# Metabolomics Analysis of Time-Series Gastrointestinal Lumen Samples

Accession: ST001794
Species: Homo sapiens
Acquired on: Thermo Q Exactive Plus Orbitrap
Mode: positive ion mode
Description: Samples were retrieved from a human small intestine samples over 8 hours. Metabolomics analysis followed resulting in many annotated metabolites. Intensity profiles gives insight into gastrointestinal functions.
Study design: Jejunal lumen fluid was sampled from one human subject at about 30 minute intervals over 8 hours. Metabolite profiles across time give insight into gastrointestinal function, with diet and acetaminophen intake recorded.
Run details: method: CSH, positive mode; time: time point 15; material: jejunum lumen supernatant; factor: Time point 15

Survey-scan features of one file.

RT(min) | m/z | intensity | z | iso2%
3.88 | 785.5837 | 2.4e5 | - | -
3.88 | 547.4050 | 2.2e5 | - | -
3.88 | 589.4517 | 2.1e5 | - | -
3.88 | 603.4670 | 2.0e5 | - | -
3.88 | 466.3815 | 1.4e5 | - | -
3.88 | 998.7027 | 1.4e5 | - | -
3.88 | 214.1168 | 1.3e5 | - | -
3.88 | 827.6301 | 1.2e5 | - | -
3.89 | 784.4897 | 7.7e5 | 1 | 15
3.89 | 722.5146 | 4.0e5 | 1 | -
3.89 | 852.4785 | 3.2e5 | 1 | -
3.89 | 920.4657 | 1.7e5 | 1 | -
3.89 | 842.4484 | 1.3e5 | - | -
3.90 | 506.4225 | 5.9e5 | - | -
3.90 | 214.0359 | 4.8e5 | - | -
3.90 | 520.4383 | 3.4e5 | 1 | -
3.90 | 297.2801 | 2.6e5 | - | -
3.90 | 464.4331 | 1.6e5 | - | -
3.91 | 259.1485 | 5.6e5 | - | -
3.92 | 214.0296 | 3.2e5 | - | -
3.92 | 507.4257 | 1.8e5 | - | -
3.92 | 734.5806 | 1.8e5 | - | -
3.93 | 597.4148 | 1.7e5 | - | -
3.94 | 214.0679 | 1.8e5 | - | -
3.94 | 198.1788 | 2.0e5 | - | -
3.95 | 214.0714 | 2.4e5 | - | -
3.95 | 488.8744 | 1.4e5 | - | -
3.96 | 278.8944 | 1.8e5 | - | -
3.97 | 135.1021 | 6.1e5 | - | -
3.97 | 196.1808 | 1.7e5 | - | -
3.97 | 466.8869 | 1.3e5 | - | -
3.97 | 534.8745 | 1.3e5 | - | -
3.97 | 252.0467 | 1.2e5 | - | -
3.98 | 216.9236 | 4.5e5 | - | -
3.98 | 352.8991 | 2.5e5 | - | -
3.98 | 218.9207 | 2.0e5 | - | -
3.98 | 360.3251 | 1.5e5 | - | -
3.99 | 472.9040 | 2.0e5 | - | -
3.99 | 424.8983 | 1.5e5 | - | -
4.00 | 429.2418 | 6.1e5 | 1 | -
4.00 | 420.8866 | 2.4e5 | - | -
4.00 | 457.2733 | 1.5e5 | - | -
4.00 | 540.8916 | 1.5e5 | - | -
4.00 | 831.5774 | 1.3e5 | - | -
4.00 | 198.1967 | 1.5e5 | - | -
4.00 | 937.5832 | 1.3e5 | 1 | -
4.03 | 225.2101 | 1.7e5 | - | -
4.03 | 456.4432 | 1.4e5 | - | -
4.03 | 197.1682 | 1.2e5 | - | -
4.04 | 962.6758 | 4.3e5 | 1 | -
4.04 | 346.8821 | 1.3e5 | - | -
4.04 | 356.9107 | 2.3e5 | - | -
4.04 | 214.1433 | 2.0e5 | - | -
4.04 | 294.9401 | 1.9e5 | - | -
4.05 | 214.1061 | 4.5e5 | - | -
4.06 | 214.1501 | 5.1e5 | - | -
4.06 | 485.3618 | 2.6e5 | 1 | -
4.07 | 729.5806 | 3.3e5 | 1 | -
4.07 | 488.4481 | 6.6e5 | 1 | -
4.07 | 615.4050 | 1.5e5 | - | -
4.07 | 359.3282 | 1.3e5 | - | -
4.07 | 414.3020 | 1.2e5 | - | -
4.08 | 214.1474 | 6.6e5 | - | -
4.08 | 460.4165 | 6.5e5 | 1 | -
4.08 | 465.3744 | 6.2e5 | 1 | -
4.08 | 397.3842 | 5.2e5 | 1 | -
4.08 | 667.4187 | 3.3e5 | 1 | -
4.08 | 1175.8737 | 3.2e5 | 1 | 33
4.08 | 196.1599 | 1.7e5 | - | -
4.08 | 714.5694 | 1.6e5 | 1 | -
4.08 | 315.2113 | 1.4e5 | - | -
4.09 | 716.5695 | 7.8e5 | 1 | 12
4.09 | 475.4640 | 7.0e5 | 1 | -
4.09 | 214.0308 | 5.7e5 | - | -
4.09 | 489.4797 | 5.7e5 | 1 | -
4.09 | 433.4167 | 5.4e5 | 1 | -
4.09 | 796.5273 | 4.9e5 | 1 | 18
4.09 | 594.4750 | 4.3e5 | 1 | -
4.09 | 142.0043 | 3.9e5 | - | -
4.09 | 698.5592 | 3.7e5 | 1 | -
4.09 | 738.5515 | 2.6e5 | 1 | -
4.09 | 214.1130 | 1.8e5 | - | -
4.09 | 220.0518 | 1.4e5 | - | -
4.09 | 214.0644 | 1.4e5 | - | -
4.10 | 840.4915 | 2.4e5 | 1 | -
4.10 | 481.3782 | 1.4e5 | - | -
4.10 | 198.1968 | 1.3e5 | - | -
4.10 | 135.1021 | 6.6e5 | - | -
4.11 | 366.3745 | 3.8e5 | - | -
4.13 | 213.2288 | 1.6e5 | - | -
4.14 | 214.1448 | 4.9e5 | - | -
4.15 | 761.5831 | 1.5e5 | - | -
4.16 | 738.5075 | 7.8e5 | 1 | 15
4.16 | 760.4895 | 5.5e5 | 1 | -
4.16 | 562.4043 | 4.5e5 | 1 | -
4.16 | 604.4512 | 4.1e5 | 1 | -
4.16 | 517.3463 | 4.1e5 | 1 | -
4.16 | 618.4671 | 3.5e5 | 1 | -
4.16 | 698.5147 | 2.1e5 | 1 | -
4.16 | 828.4773 | 1.6e5 | 1 | -
4.16 | 896.4643 | 1.2e5 | 1 | -
4.17 | 139.1235 | 6.3e5 | - | -
4.17 | 306.2804 | 5.5e5 | 1 | -
4.17 | 214.1163 | 1.2e5 | - | -
4.17 | 734.5362 | 1.4e5 | 1 | -
4.17 | 180.1026 | 1.3e5 | - | -
4.18 | 135.1021 | 6.1e5 | - | -
4.18 | 729.5804 | 1.9e5 | 1 | -
4.19 | 712.5540 | 6.3e5 | 1 | 13
4.19 | 780.5323 | 3.6e5 | 1 | -
4.19 | 217.1057 | 1.3e5 | - | -
4.20 | 700.5751 | 2.1e5 | - | -
4.20 | 803.5468 | 1.4e5 | - | -
4.20 | 650.5385 | 1.3e5 | - | -
4.20 | 824.4977 | 1.2e5 | - | -
4.20 | 346.8822 | 1.3e5 | - | -
4.21 | 776.2355 | 2.5e5 | 1 | 61
4.22 | 142.0043 | 3.8e5 | - | -
4.23 | 786.5055 | 2.3e5 | 1 | -
4.23 | 196.1807 | 1.8e5 | - | -
4.23 | 854.4931 | 1.3e5 | - | -
4.23 | 308.2964 | 1.2e5 | - | -
4.23 | 869.9813 | 1.2e5 | 2 | -
4.23 | 764.5229 | 4.1e5 | 1 | -
4.24 | 159.0272 | 1.3e5 | - | -
4.26 | 258.1508 | 1.2e5 | - | -
4.26 | 198.1958 | 1.2e5 | - | -
4.27 | 214.0300 | 5.3e5 | - | -
4.27 | 278.8944 | 1.7e5 | - | -
4.27 | 472.9039 | 1.4e5 | - | -
4.27 | 601.4463 | 3.4e5 | 1 | -
4.27 | 712.5544 | 2.2e5 | - | -
4.28 | 139.1235 | 6.8e5 | - | -
4.28 | 540.8917 | 1.8e5 | - | -
4.28 | 424.8983 | 1.5e5 | - | -
4.29 | 420.8868 | 2.1e5 | - | -
4.29 | 466.8868 | 1.3e5 | - | -
4.30 | 214.9577 | 1.9e5 | - | -
4.30 | 198.1966 | 1.4e5 | - | -
4.30 | 196.1802 | 1.7e5 | - | -
4.31 | 214.0304 | 6.0e5 | - | -
4.31 | 214.1447 | 5.4e5 | - | -
4.31 | 612.5739 | 2.7e5 | 1 | -
4.33 | 214.0345 | 6.6e5 | - | -
4.33 | 537.3333 | 2.2e5 | 1 | -
4.33 | 196.1621 | 1.4e5 | - | -
4.33 | 367.3778 | 1.3e5 | - | -
4.33 | 677.3183 | 1.3e5 | - | -
4.34 | 214.1489 | 6.6e5 | - | -
4.34 | 457.3904 | 5.6e5 | 1 | -
4.34 | 869.6518 | 4.9e5 | 1 | -
4.34 | 615.3478 | 3.7e5 | 1 | -
4.34 | 530.4798 | 3.6e5 | 1 | -
4.34 | 466.3009 | 2.1e5 | - | -
4.34 | 711.4977 | 2.0e5 | - | -
4.34 | 751.3238 | 1.8e5 | - | -
4.34 | 710.4930 | 1.6e5 | - | -
4.34 | 609.3317 | 1.4e5 | - | -
4.34 | 769.5022 | 1.4e5 | - | -
4.34 | 516.4642 | 1.2e5 | - | -
4.35 | 582.3735 | 4.5e5 | 1 | -
4.35 | 638.4359 | 3.9e5 | 1 | -
4.35 | 537.3126 | 3.7e5 | 1 | -
4.35 | 624.4203 | 3.7e5 | 1 | -
4.35 | 748.5576 | 3.2e5 | 1 | -
4.35 | 810.5766 | 2.4e5 | 1 | -
4.35 | 764.5464 | 2.2e5 | 1 | -
4.35 | 747.5200 | 1.9e5 | 1 | -
4.35 | 765.5844 | 1.5e5 | - | -
4.35 | 729.5093 | 1.2e5 | - | -
4.36 | 214.0713 | 3.4e5 | - | -
4.36 | 554.3423 | 1.6e5 | - | -
4.36 | 236.1685 | 2.8e5 | - | -
4.36 | 460.4169 | 2.4e5 | - | -
4.36 | 472.4744 | 2.2e5 | - | -
4.36 | 294.2441 | 1.3e5 | - | -
4.37 | 492.4413 | 7.8e5 | 1 | -
4.37 | 135.1021 | 7.0e5 | - | -
4.37 | 925.7524 | 6.0e5 | 1 | -
4.37 | 534.4900 | 1.8e5 | - | -
4.37 | 548.5059 | 1.4e5 | - | -
4.38 | 447.3486 | 7.5e5 | 1 | -
4.38 | 534.4541 | 4.0e5 | 1 | -
4.38 | 504.4424 | 2.4e5 | 1 | -
4.38 | 350.2554 | 2.2e5 | 1 | -
4.38 | 494.4133 | 1.9e5 | - | -
4.38 | 705.5803 | 1.5e5 | 1 | -
4.38 | 225.1969 | 1.5e5 | - | -
4.39 | 472.4380 | 7.5e5 | 1 | -
4.39 | 548.4694 | 2.1e5 | 1 | -
4.39 | 514.4850 | 1.9e5 | - | -
4.39 | 336.2523 | 1.3e5 | - | -
4.39 | 477.4153 | 1.3e5 | 1 | -
4.39 | 528.5009 | 1.2e5 | - | -
4.40 | 427.3800 | 3.9e5 | 1 | -
4.40 | 444.4066 | 3.5e5 | 1 | -
4.40 | 449.3616 | 2.9e5 | - | -
4.40 | 476.4116 | 1.3e5 | - | -
4.40 | 435.3962 | 3.9e5 | 1 | -
4.40 | 196.1802 | 1.9e5 | - | -
